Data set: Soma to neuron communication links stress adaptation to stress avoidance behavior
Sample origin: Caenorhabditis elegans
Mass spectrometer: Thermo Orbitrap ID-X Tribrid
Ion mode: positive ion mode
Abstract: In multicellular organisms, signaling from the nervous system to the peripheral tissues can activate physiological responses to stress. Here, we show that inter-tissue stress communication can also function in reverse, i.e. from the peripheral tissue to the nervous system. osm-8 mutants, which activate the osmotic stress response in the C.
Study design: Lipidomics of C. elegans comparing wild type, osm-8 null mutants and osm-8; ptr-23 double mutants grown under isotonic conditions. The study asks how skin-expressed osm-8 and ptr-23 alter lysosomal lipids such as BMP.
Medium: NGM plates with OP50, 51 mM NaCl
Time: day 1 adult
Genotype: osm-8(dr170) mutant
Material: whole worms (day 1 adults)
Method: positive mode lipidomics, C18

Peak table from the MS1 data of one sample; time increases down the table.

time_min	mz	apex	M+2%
12.74	382.2434	1.1e5	-
12.74	365.2365	1.0e5	-
12.74	726.5041	9.9e4	-
12.74	428.3004	9.4e4	-
12.74	444.3316	8.7e4	-
12.76	390.2485	4.9e5	-
12.76	494.2958	1.8e5	-
12.76	444.2953	1.7e5	-
12.76	790.5352	1.4e5	-
12.76	763.6320	1.2e5	-
12.76	339.1413	1.2e5	-
12.76	458.2746	1.0e5	-
12.76	358.2951	1.0e5	-
12.76	580.3692	9.2e4	-
12.79	780.5531	7.3e5	-
12.79	352.2328	3.7e5	-
12.79	524.3428	9.3e4	-
12.82	836.6158	4.6e5	-
12.82	478.3008	2.4e5	-
12.82	406.2797	2.3e5	-
12.82	460.2903	2.0e5	-
12.82	434.3109	1.5e5	-
12.82	518.3319	1.3e5	-
12.84	758.5689	5.9e5	-
12.84	833.6022	3.7e5	-
12.84	392.2642	3.6e5	-
12.84	446.2746	2.3e5	-
12.84	342.2273	1.1e5	-
12.84	861.6322	1.0e5	-
12.84	816.5744	1.0e5	-
12.84	838.5564	9.1e4	-
12.87	406.2433	6.0e5	-
12.87	752.5195	3.3e5	-
12.87	378.2484	2.0e5	-
12.87	482.2957	1.7e5	-
12.87	807.5859	1.6e5	-
12.87	496.3115	8.8e4	-
12.89	692.5221	6.9e5	12
12.89	466.3008	1.9e5	-
12.89	294.1910	1.8e5	-
